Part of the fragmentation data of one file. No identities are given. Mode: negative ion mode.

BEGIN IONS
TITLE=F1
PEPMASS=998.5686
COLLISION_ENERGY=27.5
257.8911 81
272.8840 81
670.0142 93
933.3404 100
END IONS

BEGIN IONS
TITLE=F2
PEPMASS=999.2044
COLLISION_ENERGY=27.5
151.0036 8
178.9985 4
243.0294 7
255.0296 18
271.0246 41
300.0273 75
301.0344 29
505.0986 100
506.1014 9
END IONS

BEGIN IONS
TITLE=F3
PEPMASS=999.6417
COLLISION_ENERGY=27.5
393.3163 3
455.3163 5
467.3167 6
485.3273 100
486.3308 8
END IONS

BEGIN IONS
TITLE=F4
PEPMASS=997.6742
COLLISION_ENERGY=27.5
71.0502 2
407.3317 2
423.3270 1
425.3410 2
427.3214 2
443.3545 1
469.3320 23
470.3356 2
487.3427 45
488.3447 4
997.6746 100
END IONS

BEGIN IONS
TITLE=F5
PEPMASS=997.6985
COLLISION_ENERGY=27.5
71.0502 4
205.1597 5
425.3427 26
441.3382 8
443.3528 100
444.3560 10
475.3424 8
487.3427 65
488.3459 7
505.3536 64
506.3568 7
END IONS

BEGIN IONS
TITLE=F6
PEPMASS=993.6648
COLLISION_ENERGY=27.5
421.3115 6
489.3623 5
501.3219 100
502.3253 12
503.3357 8
END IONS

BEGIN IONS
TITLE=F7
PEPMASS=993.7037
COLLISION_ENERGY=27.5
377.2846 4
393.3162 7
407.2902 4
409.3104 4
423.3271 18
425.3422 9
469.3327 8
487.3433 15
488.3478 3
505.3537 100
506.3564 12
END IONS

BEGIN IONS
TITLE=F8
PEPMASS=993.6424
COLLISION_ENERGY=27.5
71.0500 2
88.9880 24
125.0242 1
300.9979 2
377.2848 2
391.3029 1
393.3164 2
403.2967 1
423.3233 4
425.3064 3
437.3044 3
441.3334 2
467.3167 20
468.3198 1
485.3272 39
486.3314 5
487.3430 1
993.6432 100
END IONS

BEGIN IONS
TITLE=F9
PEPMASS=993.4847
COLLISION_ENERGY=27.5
117.0347 28
119.0503 14
145.0295 100
161.0610 4
163.0401 14
187.0400 4
205.0503 3
265.0720 4
307.0820 10
471.1294 63
472.1330 5
END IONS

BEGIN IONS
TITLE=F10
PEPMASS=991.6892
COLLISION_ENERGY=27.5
441.3378 5
443.3532 6
457.3329 3
475.3425 17
487.3432 100
488.3473 9
501.3225 3
503.3383 17
END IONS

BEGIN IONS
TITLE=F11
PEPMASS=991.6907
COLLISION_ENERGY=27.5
421.3106 8
437.3067 4
439.3224 6
445.3705 7
455.3177 4
471.3108 7
487.3499 9
488.3461 4
489.3593 86
490.3634 6
501.3221 100
502.3256 12
503.3365 11
END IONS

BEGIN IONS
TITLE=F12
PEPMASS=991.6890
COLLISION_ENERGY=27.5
71.0502 6
205.1601 3
411.3274 4
421.3112 4
425.3431 23
426.3461 5
439.3221 7
441.3385 25
442.3401 5
443.3527 56
444.3565 12
445.3607 5
455.3180 4
457.3322 15
458.3366 3
475.3427 100
476.3459 21
477.3482 9
485.3276 12
487.3433 33
488.3470 8
489.3201 7
501.3217 27
502.3276 6
503.3390 37
505.3526 5
519.3312 7
END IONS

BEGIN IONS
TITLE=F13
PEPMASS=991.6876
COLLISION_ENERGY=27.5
441.3373 6
442.3414 5
473.3271 8
474.3310 7
475.3350 4
485.3264 3
487.3428 100
488.3463 11
503.3385 10
END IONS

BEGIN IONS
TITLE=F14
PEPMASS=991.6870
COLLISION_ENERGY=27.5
71.0502 6
371.2953 6
443.3528 25
457.3317 5
468.3186 3
485.3273 23
486.3306 19
487.3421 100
488.3460 11
501.3220 3
503.3380 21
504.3419 5
END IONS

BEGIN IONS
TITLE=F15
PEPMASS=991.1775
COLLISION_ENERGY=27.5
109.0296 3
151.0038 6
178.9986 4
243.0297 6
255.0298 16
271.0247 39
289.0715 5
300.0274 74
301.0347 25
441.0841 6
505.0986 100
506.1022 9
END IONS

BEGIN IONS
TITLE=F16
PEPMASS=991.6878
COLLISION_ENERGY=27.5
300.9983 3
469.3312 8
485.3286 11
487.3431 100
488.3456 14
489.3263 4
501.3205 9
502.3249 7
503.3372 14
END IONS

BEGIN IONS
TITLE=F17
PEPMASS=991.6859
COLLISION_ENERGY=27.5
407.3322 20
409.3499 4
423.3268 5
453.3383 8
455.3160 5
456.3199 5
457.3269 4
469.3327 19
485.3277 10
486.3311 14
487.3428 100
488.3463 9
END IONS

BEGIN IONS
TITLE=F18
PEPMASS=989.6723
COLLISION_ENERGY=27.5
71.0501 5
203.9600 3
205.1597 4
421.3107 4
425.3431 21
439.3209 8
441.3378 21
443.3529 57
444.3565 5
457.3321 15
475.3427 100
476.3471 10
485.3277 12
487.3439 29
489.3222 6
501.3225 29
503.3363 5
519.3352 5
END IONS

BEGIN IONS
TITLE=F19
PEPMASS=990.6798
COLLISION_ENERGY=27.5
78.9590 3
279.2329 16
453.3371 5
471.3477 100
472.3517 8
504.3093 26
END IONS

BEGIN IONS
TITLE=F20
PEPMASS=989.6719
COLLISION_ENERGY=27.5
469.3320 11
487.3426 100
488.3461 10
501.3217 7
END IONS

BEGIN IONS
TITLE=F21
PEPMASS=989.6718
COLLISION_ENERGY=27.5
109.0659 4
405.3167 6
421.3117 5
423.3274 21
437.3073 3
439.3219 22
441.3376 12
455.3164 11
467.3174 10
469.3325 14
485.3273 100
486.3305 9
487.3427 12
501.3228 5
503.3376 5
END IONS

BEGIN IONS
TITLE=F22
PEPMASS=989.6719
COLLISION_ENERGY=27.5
467.3165 12
485.3271 100
486.3306 12
487.3417 10
501.3225 7
503.3380 26
END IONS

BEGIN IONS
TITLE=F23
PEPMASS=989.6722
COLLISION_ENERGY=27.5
71.0502 9
205.1595 4
423.3271 18
437.3065 4
439.3217 15
441.3372 67
442.3403 6
455.3161 16
473.3268 100
474.3308 9
483.3118 5
485.3272 27
487.3430 12
501.3218 4
503.3384 16
END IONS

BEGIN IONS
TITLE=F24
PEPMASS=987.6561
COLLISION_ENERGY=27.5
407.2960 3
409.3112 7
439.3215 5
455.3161 4
467.3157 5
485.3270 69
486.3310 6
501.3221 100
502.3250 8
END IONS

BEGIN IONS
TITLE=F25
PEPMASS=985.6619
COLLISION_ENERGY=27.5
470.3363 4
471.3479 100
472.3513 9
END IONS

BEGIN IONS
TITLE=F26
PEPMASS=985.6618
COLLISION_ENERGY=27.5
471.3476 100
472.3512 9
END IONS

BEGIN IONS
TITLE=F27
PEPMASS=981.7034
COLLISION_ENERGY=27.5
71.0503 6
425.3429 17
439.3218 3
441.3381 13
443.3528 49
444.3570 4
475.3456 12
485.3252 4
487.3430 26
503.3367 6
505.3533 100
506.3560 10
END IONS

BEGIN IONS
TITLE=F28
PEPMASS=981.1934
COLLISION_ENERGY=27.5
151.0036 3
227.0349 20
229.0502 7
255.0297 47
256.0357 4
257.0453 5
271.0247 8
284.0324 63
285.0401 70
300.0273 11
301.0351 7
447.0928 12
489.1035 100
490.1069 8
END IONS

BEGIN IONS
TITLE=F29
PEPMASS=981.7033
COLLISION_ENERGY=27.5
71.0502 8
205.1597 5
423.3271 19
439.3221 6
441.3370 100
442.3403 10
455.3164 5
473.3266 9
485.3271 59
486.3307 7
503.3376 39
504.3407 4
END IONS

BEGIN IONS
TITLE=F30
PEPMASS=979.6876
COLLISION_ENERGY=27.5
103.0036 4
421.3115 5
485.3281 10
487.3447 3
489.3630 10
503.3379 100
504.3416 13
END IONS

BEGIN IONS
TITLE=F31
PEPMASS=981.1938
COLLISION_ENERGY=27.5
151.0037 5
227.0348 17
255.0297 44
256.0353 3
271.0247 11
284.0324 74
285.0397 24
300.0273 18
301.0350 12
447.0931 26
489.1035 100
490.1072 8
END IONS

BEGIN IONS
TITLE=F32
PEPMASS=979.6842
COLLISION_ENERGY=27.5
469.3320 7
487.3427 100
488.3459 15
489.3549 12
490.3609 8
491.3641 4
END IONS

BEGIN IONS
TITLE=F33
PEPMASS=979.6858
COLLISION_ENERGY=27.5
469.3320 13
473.3304 3
487.3426 100
488.3463 22
489.3500 11
490.3523 6
491.3388 18
503.3354 4
END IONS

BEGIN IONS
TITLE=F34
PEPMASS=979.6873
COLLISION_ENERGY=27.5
457.3324 4
458.3354 3
485.3275 8
487.3439 6
503.3377 100
504.3410 10
END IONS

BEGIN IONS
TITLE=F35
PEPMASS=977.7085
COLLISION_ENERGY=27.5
413.3423 4
473.3635 100
474.3670 10
END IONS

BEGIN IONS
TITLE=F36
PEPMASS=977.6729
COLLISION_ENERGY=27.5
137.0246 3
457.3316 4
473.3331 3
483.3113 5
487.3449 14
501.3221 100
502.3263 11
503.3373 33
504.3404 3
END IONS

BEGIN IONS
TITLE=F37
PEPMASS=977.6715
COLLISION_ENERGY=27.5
421.3111 7
439.3221 4
455.3158 4
475.3450 5
489.3222 16
501.3220 100
502.3252 9
503.3371 10
END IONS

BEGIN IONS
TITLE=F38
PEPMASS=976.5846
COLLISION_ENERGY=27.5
95.8575 81
108.8917 79
192.1429 81
208.8747 91
379.1269 92
677.5247 100
891.1779 97
END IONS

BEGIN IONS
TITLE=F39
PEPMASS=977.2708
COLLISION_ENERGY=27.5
125.0244 18
211.0399 4
227.0347 38
229.0500 5
239.0714 3
255.0297 53
256.0364 7
257.0448 5
284.0324 70
285.0401 68
286.0437 3
365.1028 26
383.1136 10
431.0979 100
432.1013 8
447.0928 31
448.0973 4
545.1674 9
END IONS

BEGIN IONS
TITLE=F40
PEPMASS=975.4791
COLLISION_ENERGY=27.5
88.9881 100
END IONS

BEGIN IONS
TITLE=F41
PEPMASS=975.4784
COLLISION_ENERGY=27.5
88.9880 100
89.0244 4
END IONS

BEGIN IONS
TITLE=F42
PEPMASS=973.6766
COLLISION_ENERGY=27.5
467.3164 8
471.3479 100
472.3512 11
485.3272 19
501.3201 12
END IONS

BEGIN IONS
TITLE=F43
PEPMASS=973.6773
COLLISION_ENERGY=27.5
423.3287 5
441.3377 26
442.3410 4
455.3163 4
467.3162 7
469.3321 31
470.3364 7
485.3273 85
486.3309 15
487.3430 100
488.3460 29
489.3548 16
END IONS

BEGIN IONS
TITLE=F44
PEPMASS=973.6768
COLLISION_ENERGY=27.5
71.0502 8
371.2957 5
443.3528 27
444.3557 3
457.3325 14
467.3161 5
485.3272 54
486.3307 14
487.3425 100
488.3461 9
END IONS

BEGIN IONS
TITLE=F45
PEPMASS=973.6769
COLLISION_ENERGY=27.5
71.0502 10
205.1592 4
423.3269 16
424.3304 4
437.3053 4
439.3219 17
440.3253 4
441.3372 74
442.3413 15
443.3431 4
455.3167 16
456.3193 4
473.3269 100
474.3304 19
475.3333 6
483.3137 4
485.3270 22
486.3294 4
487.3430 94
488.3479 8
END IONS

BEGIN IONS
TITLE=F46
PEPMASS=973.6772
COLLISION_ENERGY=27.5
71.0501 3
109.0659 4
405.3163 8
421.3118 5
423.3272 24
424.3316 5
437.3069 4
439.3214 16
441.3370 15
455.3161 12
467.3165 18
468.3192 3
469.3351 9
485.3272 93
486.3312 17
487.3427 100
488.3462 13
499.3077 4
END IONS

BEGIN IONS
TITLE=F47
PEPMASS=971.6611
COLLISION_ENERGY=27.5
71.0502 9
205.1596 4
423.3270 21
437.3055 4
439.3217 17
441.3371 69
442.3411 5
455.3165 16
473.3270 100
474.3309 7
483.3109 5
485.3273 21
END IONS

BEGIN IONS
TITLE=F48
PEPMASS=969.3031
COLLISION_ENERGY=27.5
125.0242 4
151.0035 9
178.9985 4
227.0349 7
243.0295 3
255.0297 19
271.0247 23
284.0317 8
285.0395 4
300.0273 44
301.0344 33
447.0930 100
448.0951 7
END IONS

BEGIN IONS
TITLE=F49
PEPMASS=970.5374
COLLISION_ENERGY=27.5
70.7470 100
105.6016 35
167.6579 32
203.0543 37
320.7301 36
549.2592 35
END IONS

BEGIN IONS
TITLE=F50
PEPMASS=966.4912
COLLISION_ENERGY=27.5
81.0721 30
125.0240 47
129.0913 30
129.1606 32
169.0145 46
209.1176 44
275.0169 39
300.9983 100
836.5562 39
END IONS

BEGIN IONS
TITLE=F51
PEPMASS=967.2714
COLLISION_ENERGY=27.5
151.0035 7
243.0294 5
255.0295 18
271.0245 36
300.0272 77
301.0344 28
505.0984 100
506.1019 7
END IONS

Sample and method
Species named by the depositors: Rosa multiflora
Acquired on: Q Exactive
Title: Reference metabolome of Rosa multiflora, several tissues, redundant spectra removed
